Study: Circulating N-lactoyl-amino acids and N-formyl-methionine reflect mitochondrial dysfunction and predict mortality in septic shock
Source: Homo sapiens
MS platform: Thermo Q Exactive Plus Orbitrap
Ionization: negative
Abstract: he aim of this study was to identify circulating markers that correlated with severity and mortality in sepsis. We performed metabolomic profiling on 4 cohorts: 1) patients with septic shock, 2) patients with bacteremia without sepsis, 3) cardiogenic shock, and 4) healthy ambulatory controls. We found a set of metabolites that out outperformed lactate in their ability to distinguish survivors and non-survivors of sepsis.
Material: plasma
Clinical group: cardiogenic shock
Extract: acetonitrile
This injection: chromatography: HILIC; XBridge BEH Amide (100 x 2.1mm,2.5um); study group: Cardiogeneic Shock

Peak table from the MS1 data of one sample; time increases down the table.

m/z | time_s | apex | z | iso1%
144.013 | 230 | 1.9e5 | - | -
308.644 | 230 | 1.7e5 | - | -
315.652 | 230 | 1.7e5 | 2 | 35
168.832 | 230 | 1.7e5 | - | -
242.044 | 230 | 1.6e5 | - | -
115.015 | 230 | 1.5e5 | - | -
145.087 | 230 | 1.5e5 | - | -
293.104 | 230 | 1.4e5 | - | -
251.095 | 230 | 1.3e5 | - | -
161.842 | 230 | 1.2e5 | - | -
473.276 | 230 | 1.1e5 | - | -
233.155 | 230 | 1.1e5 | - | -
117.929 | 230 | 1.0e5 | - | -
159.845 | 230 | 1.0e5 | - | -
609.365 | 230 | 1.0e5 | - | -
200.986 | 230 | 9.6e4 | - | -
303.146 | 230 | 8.2e4 | - | -
288.629 | 230 | 7.9e4 | - | -
179.056 | 230 | 7.1e4 | - | -
144.103 | 230 | 7.0e4 | - | -
177.041 | 230 | 6.6e4 | - | -
335.162 | 230 | 6.5e4 | - | -
313.120 | 230 | 5.6e4 | - | -
173.968 | 230 | 4.8e4 | - | -
152.884 | 231 | 7.8e5 | - | -
135.895 | 231 | 7.8e5 | - | -
150.887 | 231 | 7.2e5 | - | -
194.906 | 231 | 6.9e5 | - | -
627.375 | 231 | 6.0e5 | 1 | 37
509.276 | 231 | 5.8e5 | 1 | 30
193.035 | 231 | 5.5e5 | - | -
195.053 | 231 | 5.3e5 | - | -
267.074 | 231 | 4.9e5 | - | -
213.017 | 231 | 4.8e5 | - | -
220.971 | 231 | 4.6e5 | - | -
132.900 | 231 | 3.8e5 | - | -
303.050 | 231 | 3.3e5 | - | -
121.051 | 231 | 2.9e5 | - | -
201.027 | 231 | 2.8e5 | - | -
137.892 | 231 | 2.8e5 | - | -
482.230 | 231 | 2.7e5 | 1 | 24
276.978 | 231 | 2.6e5 | - | -
345.165 | 231 | 2.5e5 | 2 | 37
154.881 | 231 | 2.5e5 | - | -
259.101 | 231 | 2.4e5 | - | -
284.775 | 231 | 2.4e5 | - | -
147.047 | 231 | 2.0e5 | - | -
548.250 | 231 | 2.0e5 | - | -
222.968 | 231 | 1.9e5 | - | -
158.021 | 231 | 1.7e5 | - | -
283.637 | 231 | 1.6e5 | - | -
282.778 | 231 | 1.4e5 | - | -
166.984 | 231 | 1.4e5 | - | -
371.105 | 231 | 1.3e5 | - | -
195.906 | 231 | 1.2e5 | - | -
169.834 | 231 | 1.2e5 | - | -
278.975 | 231 | 1.2e5 | - | -
173.046 | 231 | 1.1e5 | - | -
153.869 | 231 | 1.1e5 | - | -
231.028 | 231 | 1.1e5 | - | -
167.837 | 231 | 1.1e5 | - | -
620.312 | 231 | 1.0e5 | - | -
239.129 | 231 | 9.8e4 | - | -
184.062 | 231 | 9.7e4 | - | -
248.064 | 231 | 9.3e4 | - | -
442.142 | 231 | 8.4e4 | - | -
275.036 | 231 | 8.3e4 | - | -
171.832 | 231 | 7.7e4 | - | -
132.030 | 231 | 7.6e4 | - | -
166.861 | 231 | 7.4e4 | - | -
398.105 | 231 | 6.7e4 | - | -
176.961 | 231 | 6.6e4 | - | -
173.057 | 231 | 6.5e4 | - | -
87.020 | 231 | 5.7e4 | - | -
95.953 | 231 | 5.6e4 | - | -
386.716 | 231 | 5.3e4 | - | -
373.102 | 231 | 5.1e4 | - | -
127.948 | 231 | 4.9e4 | - | -
267.124 | 232 | 6.7e5 | - | -
268.801 | 232 | 6.6e5 | - | -
157.027 | 232 | 5.6e5 | - | -
210.843 | 232 | 5.0e5 | - | -
225.113 | 232 | 4.7e5 | - | -
270.798 | 232 | 4.0e5 | - | -
98.967 | 232 | 3.9e5 | - | -
208.845 | 232 | 3.8e5 | - | -
266.804 | 232 | 3.8e5 | - | -
219.037 | 232 | 3.6e5 | - | -
173.004 | 232 | 2.8e5 | - | -
212.840 | 232 | 2.6e5 | - | -
308.078 | 232 | 2.6e5 | - | -
235.069 | 232 | 2.0e5 | - | -
215.015 | 232 | 2.0e5 | - | -
130.957 | 232 | 1.9e5 | - | -
326.760 | 232 | 1.6e5 | - | -
283.155 | 232 | 1.6e5 | - | -
329.101 | 232 | 1.4e5 | - | -
272.795 | 232 | 1.3e5 | - | -
328.757 | 232 | 1.3e5 | - | -
286.772 | 232 | 1.3e5 | - | -
186.077 | 232 | 1.2e5 | - | -
221.035 | 232 | 1.1e5 | - | -
175.001 | 232 | 1.1e5 | - | -
226.817 | 232 | 9.4e4 | - | -
342.734 | 232 | 8.3e4 | - | -
168.858 | 232 | 7.1e4 | - | -
237.066 | 232 | 6.8e4 | - | -
155.866 | 232 | 6.7e4 | - | -
344.731 | 232 | 6.7e4 | - | -
469.245 | 232 | 6.5e4 | - | -
384.719 | 232 | 6.3e4 | - | -
113.036 | 232 | 4.7e4 | - | -
294.113 | 234 | 5.4e5 | 2 | 30
330.029 | 234 | 3.1e5 | - | -
195.811 | 234 | 2.9e5 | - | -
295.121 | 234 | 2.2e5 | - | -
199.805 | 234 | 1.9e5 | - | -
251.129 | 234 | 1.9e5 | - | -
227.129 | 234 | 1.6e5 | - | -
467.229 | 234 | 1.2e5 | - | -
273.171 | 234 | 1.2e5 | - | -
324.763 | 234 | 8.6e4 | - | -
224.819 | 234 | 6.8e4 | - | -
271.626 | 234 | 6.7e4 | - | -
329.153 | 234 | 6.5e4 | - | -
87.045 | 235 | 7.9e5 | - | -
241.145 | 235 | 4.1e5 | - | -
197.808 | 235 | 3.8e5 | - | -
175.025 | 235 | 2.6e5 | - | -
220.065 | 235 | 1.4e5 | - | -
611.345 | 235 | 1.0e5 | - | -
233.103 | 235 | 8.5e4 | - | -
269.051 | 235 | 5.1e4 | - | -
444.059 | 236 | 4.7e5 | - | -
229.145 | 236 | 4.3e5 | 1 | 15
325.081 | 236 | 1.7e5 | - | -
446.055 | 236 | 1.6e5 | - | -
354.120 | 236 | 9.6e4 | - | -
327.079 | 236 | 6.0e4 | - | -
321.146 | 236 | 4.5e4 | - | -
189.114 | 236 | 3.8e4 | - | -
265.076 | 236 | 3.7e4 | - | -
220.887 | 236 | 3.2e4 | - | -
213.880 | 236 | 3.0e4 | - | -
141.013 | 236 | 2.8e4 | - | -
201.054 | 237 | 7.2e5 | 1 | 8
752.935 | 237 | 1.8e5 | - | -
181.124 | 237 | 1.8e5 | - | -
160.062 | 237 | 1.6e5 | - | -
566.334 | 237 | 1.2e5 | - | -
197.013 | 237 | 9.7e4 | - | -
459.892 | 237 | 8.1e4 | - | -
441.214 | 237 | 5.0e4 | - | -
236.057 | 237 | 4.1e4 | - | -
99.046 | 239 | 6.0e5 | - | -
84.951 | 239 | 4.5e5 | - | -
375.964 | 239 | 4.3e5 | 2 | 32
140.913 | 239 | 1.2e5 | - | -
142.910 | 239 | 9.2e4 | - | -
136.077 | 239 | 6.5e4 | - | -
483.152 | 239 | 5.4e4 | - | -
188.898 | 239 | 5.1e4 | - | -
359.139 | 239 | 5.0e4 | - | -
134.918 | 239 | 3.6e4 | - | -
156.002 | 239 | 3.6e4 | - | -
330.139 | 239 | 3.4e4 | - | -
190.879 | 239 | 3.2e4 | - | -
131.072 | 240 | 7.2e5 | - | -
323.162 | 240 | 1.3e5 | - | -
257.820 | 240 | 7.8e4 | - | -
255.823 | 240 | 7.5e4 | - | -
118.970 | 240 | 7.1e4 | - | -
132.921 | 240 | 6.8e4 | - | -
276.629 | 240 | 6.7e4 | - | -
167.932 | 240 | 6.7e4 | - | -
141.011 | 240 | 3.9e4 | - | -
105.038 | 240 | 3.7e4 | - | -
119.947 | 241 | 2.1e5 | - | -
99.007 | 241 | 1.6e5 | - | -
187.073 | 241 | 1.0e5 | - | -
74.962 | 241 | 1.0e5 | - | -
127.001 | 241 | 8.9e4 | - | -
181.010 | 241 | 7.1e4 | - | -
121.944 | 241 | 6.9e4 | - | -
282.990 | 241 | 6.2e4 | - | -
282.629 | 241 | 5.2e4 | - | -
156.965 | 241 | 5.2e4 | - | -
76.959 | 241 | 4.9e4 | - | -
222.937 | 241 | 4.6e4 | - | -
242.986 | 241 | 3.9e4 | - | -
133.051 | 242 | 4.2e5 | - | -
539.250 | 242 | 2.8e5 | - | -
227.104 | 242 | 2.8e5 | - | -
124.002 | 242 | 2.7e5 | - | -
273.108 | 242 | 1.5e5 | 2 | 26
106.041 | 242 | 8.1e4 | - | -
250.982 | 242 | 8.0e4 | - | -
175.098 | 242 | 6.3e4 | - | -
143.021 | 242 | 5.1e4 | - | -
378.242 | 242 | 5.0e4 | - | -
